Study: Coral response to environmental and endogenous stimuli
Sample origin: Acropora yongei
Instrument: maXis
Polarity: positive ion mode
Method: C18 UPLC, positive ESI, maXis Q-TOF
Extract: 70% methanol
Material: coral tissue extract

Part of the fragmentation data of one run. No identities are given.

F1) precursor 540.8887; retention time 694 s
strong (>30%): 135.004 200.951 226.950
medium (5-30%): 129.988 158.963 227.958 269.112 270.985 289.145 386.842

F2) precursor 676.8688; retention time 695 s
strong (>30%): 200.950 226.952 265.962 336.927 404.916 472.905 474.931
medium (5-30%): 338.936 402.959 406.946

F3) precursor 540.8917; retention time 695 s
strong (>30%): 200.952
medium (5-30%): 129.987 135.004 158.962 198.970 198.998 226.951 270.927 270.981 294.182

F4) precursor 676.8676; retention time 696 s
strong (>30%): 200.952 226.952 336.925
medium (5-30%): 129.989 268.939 270.977 362.933 404.930 430.917 673.370

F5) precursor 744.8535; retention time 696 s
strong (>30%): 226.949 294.947 336.930 362.930 404.912 566.903
medium (5-30%): 200.950 270.982 472.902 540.894

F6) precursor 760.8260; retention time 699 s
strong (>30%): 226.955 420.887
medium (5-30%): 135.010 158.960 216.920 265.961 349.921 352.894 362.931 430.916

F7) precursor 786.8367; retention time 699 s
strong (>30%): 226.951 362.923 379.914
medium (5-30%): 158.964 270.975 430.934 447.905 460.287 514.888 514.930

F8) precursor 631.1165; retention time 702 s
strong (>30%): 226.952
medium (5-30%): 135.005 158.965 200.954 216.920 294.937 311.013 352.916 430.908 631.109

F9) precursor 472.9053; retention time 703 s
strong (>30%): 135.004 158.969 200.954
medium (5-30%): 129.988 200.061 226.009 265.952 293.159 361.234 373.175

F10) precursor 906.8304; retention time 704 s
strong (>30%): 158.964 226.953 362.923 430.915 498.903 566.888
medium (5-30%): 294.932 363.007 634.864 702.862

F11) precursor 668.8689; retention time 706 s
strong (>30%): 226.952 362.924
medium (5-30%): 158.967 277.174 280.114 369.215 498.901 566.905 635.887 665.400

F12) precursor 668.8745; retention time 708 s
strong (>30%): 158.964 226.951 430.917
medium (5-30%): 200.952 270.972 294.934 326.896 336.925 394.899 498.888

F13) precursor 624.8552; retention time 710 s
strong (>30%): 158.966 217.927 226.952
medium (5-30%): 200.951 216.924 263.129 285.923 404.910 434.895 559.862

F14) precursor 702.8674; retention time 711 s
strong (>30%): 226.952 362.926
medium (5-30%): 158.964 227.955 228.948 294.940 430.916

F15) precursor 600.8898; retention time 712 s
strong (>30%): 226.953 362.928 430.911
medium (5-30%): 158.966 200.957 202.994 215.154 270.980 473.822 565.853

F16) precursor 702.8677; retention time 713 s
strong (>30%): 226.952
medium (5-30%): 158.966 227.956 294.941 362.925 430.917

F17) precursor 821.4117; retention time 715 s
strong (>30%): 226.953 685.439 686.437
medium (5-30%): 157.102 158.965 410.863 473.913 524.814 636.837 687.453

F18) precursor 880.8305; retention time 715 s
strong (>30%): 217.107 676.869
medium (5-30%): 215.125 216.098 226.951 336.927 540.869 540.887 608.875 744.843

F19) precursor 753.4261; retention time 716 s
strong (>30%): 158.967 226.952 685.434 686.444
medium (5-30%): 430.912 687.438 709.386 710.385 711.383 712.386

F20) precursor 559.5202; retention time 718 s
strong (>30%): 559.514
medium (5-30%): 158.965 200.951 216.929 218.932 226.957 352.893 357.200 425.124 557.515

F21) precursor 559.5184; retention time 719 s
strong (>30%): 158.965 226.952 559.514
medium (5-30%): 137.057 193.086 230.927 232.929 263.129 336.940 355.877

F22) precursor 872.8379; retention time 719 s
strong (>30%): 226.954 362.928
medium (5-30%): 215.122 430.909 498.899 566.887 634.878 667.179 669.169 870.835

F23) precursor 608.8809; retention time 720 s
strong (>30%): 200.953 226.953
medium (5-30%): 129.991 135.004 158.964 174.936 174.981 265.960 270.976 336.925

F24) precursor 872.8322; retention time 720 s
strong (>30%): 226.951 430.917
medium (5-30%): 158.967 312.915 362.938 472.908 498.900 566.905 614.076 838.862

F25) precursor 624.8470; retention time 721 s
strong (>30%): 200.950 216.923 226.952
medium (5-30%): 166.085 218.920 288.033 362.931 514.357 559.372 624.840

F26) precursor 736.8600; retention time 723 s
strong (>30%): 226.952 362.929 430.919
medium (5-30%): 158.964 200.958 294.940 498.903 540.898 566.906 702.870

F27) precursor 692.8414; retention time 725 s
strong (>30%): 226.952 362.920 420.883
medium (5-30%): 228.957 284.931 294.947 400.984 430.908 473.000 488.908

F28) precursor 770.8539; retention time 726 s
strong (>30%): 226.953 362.927 430.917
medium (5-30%): 158.965 227.956 294.940 363.926 431.927 498.903
weak (<5%): 431.900

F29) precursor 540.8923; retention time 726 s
strong (>30%): 200.954 226.955
medium (5-30%): 129.984 135.008 150.125 158.964 159.042 267.119 304.968 326.904

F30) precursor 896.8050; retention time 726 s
strong (>30%): 226.954
medium (5-30%): 158.963 294.947 352.896 362.928 401.941 430.922 488.867 490.856 556.864

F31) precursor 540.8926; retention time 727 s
strong (>30%): 200.953 226.950
medium (5-30%): 133.006 218.919 236.132 265.958 300.308 310.926 349.203 481.242

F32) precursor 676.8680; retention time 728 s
strong (>30%): 158.967 200.954 226.953 336.929
medium (5-30%): 135.001 160.922 265.962 268.938 294.930 404.918

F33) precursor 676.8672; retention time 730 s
strong (>30%): 158.967 200.952 226.954 336.930
medium (5-30%): 150.125 294.941 362.928 401.942 472.905 540.896

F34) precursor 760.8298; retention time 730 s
strong (>30%): 158.965 216.926 226.952 352.898 362.935 420.889
medium (5-30%): 200.952 336.935 354.900 430.946

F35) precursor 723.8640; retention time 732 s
strong (>30%): 226.951
medium (5-30%): 362.921 430.916 472.906 566.888 634.784 652.907 685.424 686.421 721.464

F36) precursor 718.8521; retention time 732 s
strong (>30%): 226.954 243.938 446.901
medium (5-30%): 242.929 310.924 378.903 379.912 420.883 447.910 471.870

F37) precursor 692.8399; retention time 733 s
strong (>30%): 158.967 216.925 226.953 352.897
medium (5-30%): 203.031 330.103 336.931 362.931 404.908 540.898

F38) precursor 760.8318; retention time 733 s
strong (>30%): 216.927 226.951 362.924 404.919 420.882
medium (5-30%): 336.944 352.900 378.927 430.917 629.082

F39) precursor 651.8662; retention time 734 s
strong (>30%): 158.964 226.954
medium (5-30%): 132.987 200.954 217.936 220.104 243.960 364.910 378.910 528.870

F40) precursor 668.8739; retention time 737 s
strong (>30%): 226.952 430.918
medium (5-30%): 158.964 326.893 362.927 396.885 437.207 498.897 566.892 634.866

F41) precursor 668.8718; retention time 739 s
strong (>30%): 226.951 362.925 566.890
medium (5-30%): 106.951 175.954 294.938 430.918 465.225 498.916 634.867

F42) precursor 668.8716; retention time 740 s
strong (>30%): 226.950 294.940 362.929 634.885
medium (5-30%): 216.924 336.922 363.942 430.920 465.915 566.874

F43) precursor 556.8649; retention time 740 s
strong (>30%): 226.953
medium (5-30%): 158.962 200.954 216.922 219.927 327.131 366.897 401.231 408.897 554.606

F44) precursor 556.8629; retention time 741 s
strong (>30%): 158.964 216.924 226.952 405.909
medium (5-30%): 135.003 195.102 254.984 298.919 336.922 554.376

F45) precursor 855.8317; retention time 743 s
strong (>30%): 226.951 378.910
medium (5-30%): 218.933 243.943 294.947 362.934 430.923 447.905 514.889 516.929

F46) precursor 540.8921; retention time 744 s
strong (>30%): 200.953 226.950
medium (5-30%): 129.987 135.002 197.992 230.928 283.120 298.917 315.193 538.184

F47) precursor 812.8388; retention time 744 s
strong (>30%): 150.128 226.952 430.911 540.888 608.882
medium (5-30%): 158.963 362.929 404.912 469.927 472.902

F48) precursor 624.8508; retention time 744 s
strong (>30%): 158.963 216.921 226.951 294.937 298.912
medium (5-30%): 227.954 336.921 342.202 352.897 481.329

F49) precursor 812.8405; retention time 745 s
strong (>30%): 150.130 226.950 469.911 472.904 540.892
medium (5-30%): 158.967 430.900 608.876 676.865 678.903

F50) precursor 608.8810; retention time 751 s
strong (>30%): 200.952 226.955 268.940 336.929 404.916
medium (5-30%): 270.976 294.941 362.933 405.922 472.902

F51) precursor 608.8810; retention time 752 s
strong (>30%): 200.953 226.949
medium (5-30%): 197.974 265.961 265.996 268.965 270.976 336.877 336.925 379.912

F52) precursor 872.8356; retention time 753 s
strong (>30%): 226.952 362.918 430.912 498.907
medium (5-30%): 158.962 431.915 461.017 469.930 566.894 869.510

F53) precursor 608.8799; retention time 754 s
strong (>30%): 200.952
medium (5-30%): 135.003 158.967 159.964 226.949 265.962 270.975 336.929 404.922 606.897

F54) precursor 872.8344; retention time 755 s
strong (>30%): 226.952
medium (5-30%): 158.964 218.928 249.157 362.933 430.922 499.954 598.865 634.866 741.873

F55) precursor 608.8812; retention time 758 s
strong (>30%): 200.953 226.951 270.976 336.927 404.913 472.911
medium (5-30%): 237.976 265.961 294.945 370.088

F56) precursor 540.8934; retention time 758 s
strong (>30%): 135.001 200.952
medium (5-30%): 129.987 158.964 189.048 202.966 226.951 265.962 267.086 539.348

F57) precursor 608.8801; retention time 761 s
strong (>30%): 200.954
medium (5-30%): 129.989 158.964 174.950 226.951 265.960 270.976 336.930 446.891 506.964

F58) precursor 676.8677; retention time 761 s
strong (>30%): 158.967 200.953 226.951 336.931 404.910
medium (5-30%): 201.958 265.959 270.976 294.944 431.914

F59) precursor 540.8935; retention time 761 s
strong (>30%): 200.953
medium (5-30%): 129.990 135.001 197.974 226.952 242.923 265.966 267.958 284.293 343.208

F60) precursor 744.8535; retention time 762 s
strong (>30%): 226.952 336.928 472.900 540.886
medium (5-30%): 268.958 270.979 362.925 404.917 430.913 469.923

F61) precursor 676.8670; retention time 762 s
strong (>30%): 135.003 200.951 226.951 265.962 270.980 336.928
medium (5-30%): 158.965 189.056 401.940 404.915

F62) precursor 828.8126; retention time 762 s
strong (>30%): 158.965 226.957 352.898 420.882 430.916
medium (5-30%): 362.924 413.279 472.905 608.873 676.861

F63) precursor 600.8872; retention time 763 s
strong (>30%): 226.953 430.921
medium (5-30%): 158.967 200.952 263.126 294.934 328.904 362.928 498.897 598.903

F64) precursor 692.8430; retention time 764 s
strong (>30%): 200.950 216.924 226.951 294.935 336.927 430.917
medium (5-30%): 158.963 270.914 366.898 420.892

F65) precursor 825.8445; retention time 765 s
strong (>30%): 226.952 420.881 556.856 692.829
medium (5-30%): 158.963 214.104 362.929 557.891 694.905 702.855

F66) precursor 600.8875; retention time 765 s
strong (>30%): 226.952 430.919
medium (5-30%): 158.962 200.953 294.940 362.929 417.868 496.794 498.910 566.890

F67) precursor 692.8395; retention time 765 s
strong (>30%): 226.951
medium (5-30%): 129.989 158.962 216.923 298.909 336.929 420.888 430.908 440.534 689.154

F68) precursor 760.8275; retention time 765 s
strong (>30%): 226.953 352.898
medium (5-30%): 158.964 200.950 265.955 281.942 420.896 430.915 540.892 608.901

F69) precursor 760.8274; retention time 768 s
strong (>30%): 158.966 216.917 226.951 352.898 420.878
medium (5-30%): 135.003 216.897 279.082 362.924 614.846

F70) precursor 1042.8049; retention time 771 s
strong (>30%): 226.949 362.926 430.915 566.888 634.875 702.869 770.853 838.848
medium (5-30%): 498.910 635.881

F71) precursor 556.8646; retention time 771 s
strong (>30%): 135.002 158.964 200.951 216.924 226.955
medium (5-30%): 159.972 218.922 255.123 366.924 555.298

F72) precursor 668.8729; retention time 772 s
strong (>30%): 226.952 362.929 430.914 498.903 634.877
medium (5-30%): 158.961 276.161 336.921 363.926 532.850

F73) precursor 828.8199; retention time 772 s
strong (>30%): 158.964 226.952 227.958 430.917
medium (5-30%): 202.991 214.069 352.894 420.885 472.906 488.869

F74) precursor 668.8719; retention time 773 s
strong (>30%): 226.950 362.924 430.912
medium (5-30%): 128.148 158.963 227.955 399.155 465.213 498.904 566.893

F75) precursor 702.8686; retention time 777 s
strong (>30%): 226.952 362.928
medium (5-30%): 158.965 294.939 430.917
weak (<5%): 363.932

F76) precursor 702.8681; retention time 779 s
strong (>30%): 226.953 362.928
medium (5-30%): 158.963 227.955 294.940 430.914

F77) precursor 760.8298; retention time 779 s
strong (>30%): 216.924 226.952 336.928
medium (5-30%): 137.059 158.963 200.961 284.911 352.901 404.910 676.865

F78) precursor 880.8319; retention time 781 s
strong (>30%): 226.952 336.928 430.919 472.909 608.880 676.865
medium (5-30%): 200.946 469.930 540.879 741.872

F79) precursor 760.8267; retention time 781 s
strong (>30%): 226.953 352.897 362.927
medium (5-30%): 130.987 158.964 239.964 284.905 404.921 420.879 490.890

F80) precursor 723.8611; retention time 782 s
strong (>30%): 226.952 362.929
medium (5-30%): 294.938 336.930 363.934 453.192 521.157 540.913 566.875 608.877

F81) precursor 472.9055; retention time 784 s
strong (>30%): 158.962 200.952
medium (5-30%): 129.988 135.004 174.957 203.025 243.947 283.119 287.128 299.156

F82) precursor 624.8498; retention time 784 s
strong (>30%): 158.962 216.923 226.952
medium (5-30%): 174.942 200.953 263.129 340.367 362.929 367.900 431.925

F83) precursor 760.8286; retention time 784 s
strong (>30%): 158.964 200.949 226.951 362.928
medium (5-30%): 336.924 352.902 404.920 420.880 430.915 474.875

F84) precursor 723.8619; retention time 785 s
strong (>30%): 226.952 362.929
medium (5-30%): 158.966 200.951 404.920 430.917 540.874 566.882 605.910 608.885

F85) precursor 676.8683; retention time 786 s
strong (>30%): 200.953 226.951 336.928 404.914
medium (5-30%): 158.964 243.932 258.110 270.978 430.911 447.896

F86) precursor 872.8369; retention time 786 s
strong (>30%): 226.952 362.930 430.914
medium (5-30%): 158.966 498.899 566.887 634.873 702.858 770.843 838.837

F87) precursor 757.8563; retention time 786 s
strong (>30%): 226.952
medium (5-30%): 158.963 336.923 362.934 404.930 430.917 488.872 498.904 608.879 744.863

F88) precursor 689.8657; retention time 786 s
strong (>30%): 226.952 362.927 420.883 430.919 608.879
medium (5-30%): 158.963 294.942 336.930 404.919 472.898

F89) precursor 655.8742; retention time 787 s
strong (>30%): 226.952 472.904
medium (5-30%): 158.964 336.925 362.924 404.913 430.916 498.909 540.887 608.878

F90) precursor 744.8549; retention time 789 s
strong (>30%): 200.953 226.952 336.928 404.911
medium (5-30%): 158.966 242.926 268.938 430.915 472.907 498.910

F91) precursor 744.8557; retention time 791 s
strong (>30%): 200.951 226.953 336.929 404.916 430.914 472.899 540.890 608.875
medium (5-30%): 405.908 474.932

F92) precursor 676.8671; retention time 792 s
strong (>30%): 200.953 226.954 336.927
medium (5-30%): 158.964 201.953 337.929 360.881 404.920 405.912 446.899

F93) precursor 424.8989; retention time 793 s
strong (>30%): 220.933
medium (5-30%): 158.964 222.986 238.962 242.935 258.895 298.912 346.884 362.844 376.867

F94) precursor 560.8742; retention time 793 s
strong (>30%): 220.935 288.923
medium (5-30%): 158.967 226.949 238.947 250.122 308.879 312.907 377.880 418.836

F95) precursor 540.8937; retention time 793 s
strong (>30%): 200.952
medium (5-30%): 158.961 221.941 226.953 236.933 304.912 356.917 357.870 378.879 488.854

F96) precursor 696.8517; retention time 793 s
strong (>30%): 226.953 288.924
medium (5-30%): 140.143 158.962 220.936 289.925 290.935 356.909 424.894 492.920

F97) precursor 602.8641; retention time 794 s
strong (>30%): 226.952 262.923 398.898
medium (5-30%): 158.963 246.944 330.912 490.835 498.907 532.882 554.820

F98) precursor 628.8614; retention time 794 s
strong (>30%): 288.924
medium (5-30%): 158.963 220.935 226.951 292.917 356.902 372.895 402.876 500.825 558.844

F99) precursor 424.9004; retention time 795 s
strong (>30%): 220.935
medium (5-30%): 188.921 198.939 206.945 214.911 221.928 238.945 312.830 354.844 376.848

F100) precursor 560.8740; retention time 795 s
strong (>30%): 158.968 220.934 288.924
medium (5-30%): 226.943 328.903 362.908 376.868 378.879 478.842 490.858

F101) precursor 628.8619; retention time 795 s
strong (>30%): 220.935 288.925
medium (5-30%): 140.147 158.964 356.841 440.842 486.853 506.815 524.913 586.801

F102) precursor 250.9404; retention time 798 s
strong (>30%): 140.918 158.928 176.940
medium (5-30%): 96.927 112.923 132.926 153.028 176.900 186.922 198.942

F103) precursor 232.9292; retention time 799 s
strong (>30%): 112.922 140.919 158.928 172.944
medium (5-30%): 98.974 130.932 165.934 168.929 175.909 188.968

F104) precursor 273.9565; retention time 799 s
strong (>30%): 140.917 158.928 176.934
medium (5-30%): 186.925 188.917 198.913 214.921 217.008 239.929 268.916

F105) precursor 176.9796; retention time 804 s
strong (>30%): 116.933 120.953 122.950 140.960 158.970 176.980
medium (5-30%): 121.957 138.960 168.923 174.988

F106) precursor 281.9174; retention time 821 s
strong (>30%): 237.881 245.897 263.908
medium (5-30%): 224.889 227.884 241.925 243.140 261.916 262.927 269.916

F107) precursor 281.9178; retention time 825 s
strong (>30%): 227.882 234.941 245.895 263.905
medium (5-30%): 182.957 209.875 216.920 232.937 236.899 265.898

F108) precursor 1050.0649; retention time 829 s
strong (>30%): 129.053
medium (5-30%): 113.021 130.056 130.163 601.745 834.674 839.165 854.675 869.611 950.583

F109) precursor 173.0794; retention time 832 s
strong (>30%): 92.905 107.967 116.930 125.972 130.965 133.978 134.943 136.938 138.954 156.967

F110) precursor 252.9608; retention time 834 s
strong (>30%): 198.929 200.929 234.949 236.948
medium (5-30%): 161.917 168.933 177.910 182.935 199.923 216.943

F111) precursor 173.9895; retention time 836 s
strong (>30%): 120.951 130.964 133.980 138.950 156.963
medium (5-30%): 115.965 116.933 142.985 154.987 164.047
